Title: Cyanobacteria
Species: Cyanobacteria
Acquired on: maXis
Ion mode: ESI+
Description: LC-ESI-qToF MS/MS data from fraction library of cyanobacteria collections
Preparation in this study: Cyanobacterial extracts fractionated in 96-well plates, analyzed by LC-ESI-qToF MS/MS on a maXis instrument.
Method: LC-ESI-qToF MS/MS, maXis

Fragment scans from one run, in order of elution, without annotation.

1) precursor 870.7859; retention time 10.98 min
- 158.964=13
- 226.951=37
- 362.935=12
- 438.503=48
- 439.506=13
- 441.299=100
- 442.299=32
- 455.312=71
- 456.318=26
- 566.890=18

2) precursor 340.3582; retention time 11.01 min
- 100.074=6
- 102.089=6
- 130.124=7
- 160.129=6
- 170.157=6
- 200.204=6
- 265.253=8
- 338.346=7
- 340.359=100

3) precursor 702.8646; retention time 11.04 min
- 158.965=49
- 226.954=100
- 362.928=36
- 430.916=67
- 431.919=17
- 498.899=42
- 669.465=39
- 669.964=43
- 670.475=24
- 698.987=16

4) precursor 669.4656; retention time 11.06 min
- 158.966=4
- 226.952=11
- 235.130=3
- 294.933=2
- 362.929=6
- 430.913=9
- 498.900=3
- 667.501=2
- 667.853=2
- 669.466=100

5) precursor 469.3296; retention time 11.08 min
- 243.949=4
- 268.983=5
- 352.803=6
- 466.324=5
- 466.537=14
- 466.815=10
- 467.319=6
- 467.540=11
- 467.829=4
- 469.332=100

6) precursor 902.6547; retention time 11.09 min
- 226.951=82
- 227.201=13
- 362.925=26
- 430.908=17
- 455.314=100
- 456.314=36
- 469.327=49
- 470.328=35
- 566.892=19
- 634.874=22

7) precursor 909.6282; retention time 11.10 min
- 226.951=39
- 294.941=11
- 362.929=13
- 430.919=11
- 480.540=9
- 494.564=14
- 634.872=20
- 702.863=14
- 905.628=9
- 909.627=100

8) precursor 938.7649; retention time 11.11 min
- 226.954=59
- 362.930=12
- 430.910=22
- 494.562=100
- 495.564=16
- 498.904=14
- 522.613=10
- 634.874=9
- 838.832=10
- 870.284=9

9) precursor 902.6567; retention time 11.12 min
- 226.953=100
- 362.931=22
- 430.916=17
- 430.929=23
- 455.313=60
- 456.317=26
- 469.331=54
- 470.330=18
- 634.874=26
- 770.855=20

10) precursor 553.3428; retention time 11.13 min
- 385.153=6
- 441.214=13
- 455.311=13
- 464.517=5
- 497.277=100
- 498.284=33
- 499.270=7
- 550.631=9
- 551.358=5
- 551.627=5

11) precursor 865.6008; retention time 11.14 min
- 158.968=9
- 226.952=56
- 282.280=9
- 320.866=17
- 362.927=21
- 430.924=16
- 438.509=12
- 592.824=11
- 863.735=11
- 865.601=100

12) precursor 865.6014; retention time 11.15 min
- 226.952=15
- 320.863=5
- 430.910=9
- 438.498=5
- 455.304=4
- 498.903=6
- 566.892=8
- 618.285=3
- 728.795=5
- 865.600=100

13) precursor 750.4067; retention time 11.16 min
- 226.952=10
- 653.318=9
- 709.316=6
- 709.380=100
- 710.381=48
- 711.377=73
- 712.380=23
- 713.379=8
- 746.844=9
- 747.843=7

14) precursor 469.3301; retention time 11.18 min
- 189.021=1
- 200.955=1
- 280.340=1
- 460.399=1
- 466.313=2
- 466.535=5
- 466.818=1
- 467.317=2
- 467.535=2
- 469.330=100

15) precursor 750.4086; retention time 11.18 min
- 226.951=13
- 243.940=7
- 653.315=5
- 709.383=100
- 710.380=69
- 711.381=70
- 712.380=27
- 713.376=6
- 746.844=13
- 747.850=9

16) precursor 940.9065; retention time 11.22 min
- 158.963=7
- 226.952=23
- 265.979=5
- 430.919=11
- 493.545=6
- 494.566=100
- 495.569=25
- 496.575=11
- 634.873=6
- 776.340=6

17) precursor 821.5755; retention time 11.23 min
- 195.083=4
- 226.950=19
- 228.202=5
- 362.922=10
- 374.233=3
- 430.918=13
- 498.893=4
- 818.590=5
- 819.583=7
- 821.575=100

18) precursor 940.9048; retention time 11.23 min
- 226.952=36
- 362.931=12
- 430.915=8
- 494.563=100
- 495.567=32
- 496.573=13
- 498.902=8
- 566.893=7
- 634.877=9
- 770.848=7

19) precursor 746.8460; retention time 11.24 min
- 226.949=9
- 540.882=6
- 634.872=6
- 693.346=11
- 709.378=100
- 710.382=29
- 711.386=6
- 744.584=5
- 744.819=6
- 746.845=15

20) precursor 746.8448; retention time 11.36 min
- 158.965=11
- 226.949=19
- 243.940=10
- 447.906=7
- 693.339=9
- 706.865=8
- 709.378=100
- 710.382=21
- 711.382=15
- 746.844=22

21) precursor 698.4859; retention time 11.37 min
- 158.963=4
- 218.929=4
- 226.950=22
- 252.141=3
- 362.929=6
- 430.908=9
- 540.809=3
- 566.891=6
- 634.865=3
- 698.485=100

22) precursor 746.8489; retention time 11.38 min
- 226.948=14
- 388.842=7
- 589.408=7
- 653.320=8
- 693.343=10
- 709.377=100
- 710.379=18
- 711.377=15
- 744.571=7
- 746.852=15

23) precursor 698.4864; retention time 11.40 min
- 158.966=5
- 226.951=26
- 311.289=5
- 362.926=9
- 430.913=12
- 566.884=7
- 634.872=4
- 696.027=3
- 696.505=5
- 698.487=100

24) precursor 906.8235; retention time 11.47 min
- 226.951=100
- 294.945=9
- 362.923=34
- 430.913=17
- 566.893=14
- 623.384=10
- 634.876=29
- 702.861=14
- 770.846=10
- 903.124=10

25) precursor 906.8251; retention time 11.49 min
- 226.951=100
- 294.939=37
- 362.926=38
- 430.913=21
- 504.168=11
- 566.883=17
- 634.879=35
- 702.868=30
- 770.843=37
- 904.585=13

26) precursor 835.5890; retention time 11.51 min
- 158.965=11
- 226.951=100
- 294.937=14
- 362.924=20
- 362.960=14
- 430.915=25
- 498.899=13
- 566.888=19
- 702.865=21
- 835.588=100

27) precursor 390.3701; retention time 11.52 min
- 192.100=4
- 252.877=5
- 254.982=4
- 257.952=4
- 320.862=4
- 345.887=4
- 346.954=4
- 347.833=4
- 388.345=3
- 390.372=100

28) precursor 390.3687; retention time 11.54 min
- 120.995=9
- 149.022=10
- 184.886=9
- 226.961=10
- 263.036=9
- 274.179=9
- 293.255=10
- 305.143=9
- 388.384=10
- 390.369=100

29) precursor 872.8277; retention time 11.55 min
- 158.962=17
- 226.949=100
- 362.921=26
- 430.913=40
- 498.901=16
- 566.891=31
- 634.875=17
- 702.867=28
- 751.851=18
- 869.663=16

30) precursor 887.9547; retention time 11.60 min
- 158.963=5
- 226.951=15
- 362.925=9
- 394.410=11
- 395.411=5
- 416.384=4
- 494.565=100
- 495.569=52
- 496.569=9
- 497.588=4

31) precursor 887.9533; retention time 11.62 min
- 158.965=8
- 174.930=4
- 226.950=12
- 394.405=13
- 395.411=7
- 432.073=4
- 494.564=100
- 495.567=46
- 496.575=7
- 609.264=5

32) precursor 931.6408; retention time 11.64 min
- 158.964=9
- 214.134=8
- 226.953=37
- 362.926=12
- 394.401=21
- 819.294=9
- 844.102=8
- 927.716=9
- 928.665=8
- 931.646=100

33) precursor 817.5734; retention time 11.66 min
- 158.963=15
- 226.950=29
- 352.863=14
- 378.901=14
- 420.885=17
- 456.839=15
- 536.586=13
- 749.516=20
- 750.511=19
- 817.580=100

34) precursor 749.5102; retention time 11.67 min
- 226.951=25
- 495.287=27
- 709.380=100
- 710.378=72
- 711.380=41
- 712.389=27
- 746.840=30
- 747.535=13
- 747.855=15
- 749.512=74

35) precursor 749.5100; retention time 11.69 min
- 226.950=19
- 495.295=24
- 498.900=10
- 709.383=72
- 710.384=58
- 711.381=68
- 746.849=19
- 747.533=11
- 747.851=13
- 749.518=100

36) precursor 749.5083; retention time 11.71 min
- 226.951=20
- 495.294=13
- 709.377=100
- 710.383=63
- 711.383=63
- 712.386=24
- 746.850=34
- 747.540=13
- 747.852=36
- 749.516=44

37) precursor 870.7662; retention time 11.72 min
- 158.964=19
- 226.952=100
- 227.954=13
- 362.927=14
- 430.914=38
- 566.882=24
- 634.871=12
- 702.859=26
- 867.564=11
- 868.557=12

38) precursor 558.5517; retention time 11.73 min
- 200.953=54
- 226.950=74
- 353.118=54
- 362.917=66
- 500.169=59
- 516.517=100
- 526.821=63
- 555.351=77
- 556.334=58
- 556.847=60

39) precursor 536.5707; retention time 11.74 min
- 226.951=13
- 282.314=4
- 284.294=11
- 285.341=3
- 352.849=4
- 363.252=4
- 493.554=4
- 533.329=7
- 534.578=5
- 536.578=100

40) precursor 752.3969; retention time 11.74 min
- 158.966=12
- 430.913=15
- 693.351=15
- 694.352=19
- 709.380=100
- 710.385=46
- 711.384=57
- 712.386=17
- 713.385=9
- 749.522=12

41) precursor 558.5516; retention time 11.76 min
- 173.904=37
- 226.950=62
- 273.168=38
- 284.911=77
- 353.092=41
- 357.166=39
- 362.924=69
- 493.115=52
- 516.506=100
- 554.869=43

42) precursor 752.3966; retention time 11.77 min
- 226.953=25
- 362.934=20
- 430.922=12
- 524.842=13
- 685.433=22
- 709.386=100
- 710.382=67
- 711.383=78
- 712.384=53
- 749.517=21

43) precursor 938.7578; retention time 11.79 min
- 226.952=100
- 277.141=19
- 277.178=16
- 352.900=16
- 362.926=32
- 430.909=28
- 456.850=13
- 634.867=22
- 770.850=12
- 834.824=12

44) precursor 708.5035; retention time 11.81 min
- 226.950=18
- 440.208=12
- 495.263=48
- 496.270=20
- 551.326=42
- 607.388=19
- 663.453=77
- 664.455=47
- 665.461=14
- 708.508=100

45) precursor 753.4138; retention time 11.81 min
- 226.949=18
- 685.433=100
- 686.437=69
- 687.440=16
- 709.380=72
- 710.379=46
- 711.373=69
- 712.376=48
- 749.519=16
- 753.413=21

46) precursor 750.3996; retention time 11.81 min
- 226.950=23
- 685.431=98
- 686.434=42
- 695.340=15
- 709.375=100
- 710.380=41
- 711.374=54
- 712.387=23
- 746.848=22
- 750.397=15

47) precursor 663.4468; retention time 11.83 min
- 226.952=30
- 362.925=33
- 383.138=29
- 439.205=53
- 440.204=21
- 495.263=100
- 496.268=59
- 551.325=32
- 607.391=59
- 663.454=94

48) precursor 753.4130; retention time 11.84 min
- 226.953=16
- 681.450=7
- 685.434=100
- 686.437=49
- 687.445=24
- 709.381=50
- 710.389=22
- 711.377=38
- 712.387=38
- 753.421=17

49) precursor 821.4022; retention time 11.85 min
- 146.121=17
- 157.081=13
- 161.105=21
- 226.951=51
- 430.917=11
- 685.439=100
- 686.435=47
- 687.437=17
- 688.448=17
- 817.686=13

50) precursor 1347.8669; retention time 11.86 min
- 226.949=11
- 313.020=6
- 430.922=6
- 498.898=7
- 685.436=100
- 686.439=44
- 687.438=12
- 688.450=7
- 703.429=6
- 1347.868=20

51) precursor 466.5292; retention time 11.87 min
- 158.962=9
- 165.091=9
- 200.958=10
- 216.919=10
- 242.247=12
- 242.274=12
- 463.306=14
- 463.375=13
- 464.514=13
- 466.533=100

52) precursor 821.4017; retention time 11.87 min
- 157.145=10
- 161.107=20
- 226.951=28
- 362.925=15
- 488.325=9
- 498.905=10
- 652.692=8
- 685.437=100
- 686.440=50
- 687.437=32

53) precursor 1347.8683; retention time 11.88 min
- 158.971=11
- 226.952=35
- 228.951=10
- 498.895=13
- 634.871=16
- 685.432=100
- 686.435=78
- 1273.182=9
- 1329.328=9
- 1347.867=31

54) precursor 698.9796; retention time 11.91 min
- 158.964=12
- 226.952=100
- 294.937=13
- 311.295=14
- 362.927=26
- 430.913=75
- 498.901=13
- 566.888=42
- 634.876=27
- 698.986=16

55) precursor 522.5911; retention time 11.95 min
- 158.969=2
- 184.885=2
- 218.912=2
- 226.951=5
- 270.314=4
- 271.317=4
- 439.061=2
- 480.501=3
- 520.573=6
- 522.596=100

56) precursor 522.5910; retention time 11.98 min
- 166.971=1
- 170.884=1
- 184.891=2
- 226.951=2
- 270.317=3
- 388.850=1
- 399.194=1
- 519.325=2
- 520.573=4
- 522.598=100

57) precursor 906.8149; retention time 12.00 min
- 226.952=100
- 362.927=20
- 430.916=15
- 498.898=13
- 566.890=12
- 623.376=10
- 634.873=41
- 702.866=14
- 770.848=20
- 838.842=17

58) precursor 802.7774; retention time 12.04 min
- 118.122=12
- 146.117=36
- 158.963=13
- 226.951=100
- 362.931=38
- 430.921=36
- 498.905=27
- 566.871=21
- 567.893=12
- 634.878=15

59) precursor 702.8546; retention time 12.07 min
- 158.966=23
- 226.952=66
- 227.953=10
- 294.936=11
- 362.926=30
- 430.914=100
- 498.897=29
- 566.887=25
- 634.872=11
- 698.984=8

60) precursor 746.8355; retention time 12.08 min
- 158.965=15
- 226.953=20
- 243.176=13
- 447.906=12
- 681.450=16
- 709.378=100
- 710.381=43
- 711.375=31
- 744.829=28
- 746.842=44

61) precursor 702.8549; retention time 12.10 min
- 158.965=14
- 226.951=63
- 227.955=6
- 362.926=26
- 430.913=100
- 431.918=8
- 498.900=15
- 566.889=23
- 669.971=7
- 699.489=8

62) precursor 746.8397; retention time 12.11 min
- 158.963=11
- 226.950=16
- 430.912=12
- 520.995=13
- 709.377=100
- 710.380=34
- 711.373=15
- 744.442=11
- 744.829=17
- 746.838=28

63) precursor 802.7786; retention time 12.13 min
- 146.118=23
- 158.963=16
- 226.952=100
- 362.928=15
- 430.913=37
- 497.197=15
- 498.905=29
- 566.885=18
- 634.891=15
- 799.557=17

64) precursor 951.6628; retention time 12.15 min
- 158.965=9
- 226.953=14
- 242.923=8
- 294.939=6
- 404.917=6
- 430.906=8
- 829.640=6
- 855.982=7
- 881.619=8
- 951.675=100

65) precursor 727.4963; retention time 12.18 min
- 226.950=9
- 305.178=2
- 411.122=2
- 430.918=4
- 592.814=3
- 685.436=100
- 686.441=35
- 687.444=13
- 688.444=4
- 703.445=2

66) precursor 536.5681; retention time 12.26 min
- 90.979=67
- 129.992=83
- 242.931=61
- 265.967=61
- 284.293=64
- 285.294=100
- 447.778=88
- 469.929=69
- 507.329=67
- 533.364=65

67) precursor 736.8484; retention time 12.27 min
- 226.953=100
- 294.937=24
- 332.260=10
- 362.930=25
- 430.914=18
- 451.322=10
- 498.907=17
- 566.885=14
- 702.845=13
- 734.148=12

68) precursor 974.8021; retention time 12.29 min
- 158.963=17
- 226.952=100
- 362.927=42
- 364.943=14
- 430.915=17
- 566.885=15
- 702.863=27
- 770.859=22
- 771.858=14
- 838.831=22

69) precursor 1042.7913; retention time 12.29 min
- 158.961=19
- 226.950=100
- 294.943=12
- 362.926=68
- 363.926=21
- 430.918=22
- 498.901=35
- 770.853=17
- 838.842=25
- 906.812=27

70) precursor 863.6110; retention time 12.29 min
- 158.963=10
- 193.123=6
- 226.953=11
- 252.882=5
- 388.855=7
- 634.884=6
- 859.682=6
- 860.561=6
- 860.675=7
- 863.622=100

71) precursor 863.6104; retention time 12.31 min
- 123.113=4
- 146.111=5
- 158.967=8
- 226.955=17
- 362.935=5
- 385.239=5
- 430.914=5
- 544.761=5
- 775.579=5
- 863.619=100

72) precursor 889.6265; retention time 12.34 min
- 158.964=10
- 226.950=19
- 362.923=13
- 430.922=12
- 449.858=10
- 702.851=10
- 714.479=9
- 725.516=9
- 757.013=9
- 889.632=100

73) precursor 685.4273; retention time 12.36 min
- 158.965=1
- 226.951=3
- 277.919=1
- 362.924=2
- 430.911=2
- 498.903=1
- 517.986=1
- 682.645=1
- 683.430=2
- 685.435=100

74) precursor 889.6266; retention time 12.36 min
- 226.948=7
- 227.960=2
- 265.959=2
- 304.186=2
- 309.274=2
- 430.911=2
- 824.528=2
- 886.684=3
- 887.584=2
- 889.634=100

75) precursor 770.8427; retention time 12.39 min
- 158.963=50
- 226.952=100
- 228.957=11
- 362.926=42
- 430.914=45
- 498.901=33
- 566.891=32
- 634.878=20
- 702.872=12
- 770.836=10

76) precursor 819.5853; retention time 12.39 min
- 161.020=8
- 226.952=18
- 294.957=7
- 362.928=11
- 430.933=8
- 751.505=8
- 751.545=8
- 816.643=8
- 817.669=8
- 819.594=100

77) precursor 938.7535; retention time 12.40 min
- 226.951=100
- 294.936=19
- 362.926=52
- 430.921=26
- 498.900=19
- 702.859=20
- 770.851=29
- 933.660=16
- 934.667=50
- 935.675=35

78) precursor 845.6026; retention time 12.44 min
- 226.952=16
- 242.850=4
- 362.931=6
- 443.345=4
- 574.925=5
- 644.472=4
- 725.673=4
- 788.836=4
- 843.675=5
- 845.611=100

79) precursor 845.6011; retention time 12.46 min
- 216.912=3
- 226.951=5
- 226.974=3
- 244.944=2
- 309.271=3
- 359.204=2
- 587.044=2
- 776.325=2
- 793.356=2
- 845.610=100

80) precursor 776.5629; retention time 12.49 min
- 158.966=16
- 226.947=45
- 228.957=17
- 345.845=17
- 430.927=25
- 432.920=42
- 566.890=19
- 772.868=27
- 773.842=26
- 776.572=100

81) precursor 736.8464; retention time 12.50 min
- 158.964=22
- 226.949=100
- 294.937=12
- 362.927=34
- 363.930=10
- 430.910=28
- 431.921=10
- 498.900=17
- 566.884=12
- 667.113=10

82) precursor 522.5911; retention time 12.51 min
- 158.967=25
- 226.949=52
- 242.284=28
- 270.318=100
- 388.863=34
- 433.232=26
- 489.300=28
- 519.445=27
- 519.567=26
- 520.581=80

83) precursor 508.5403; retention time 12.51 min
- 226.953=95
- 256.263=61
- 271.323=44
- 284.294=91
- 285.296=53
- 371.161=55
- 439.157=100
- 474.318=41
- 476.840=45
- 506.438=44
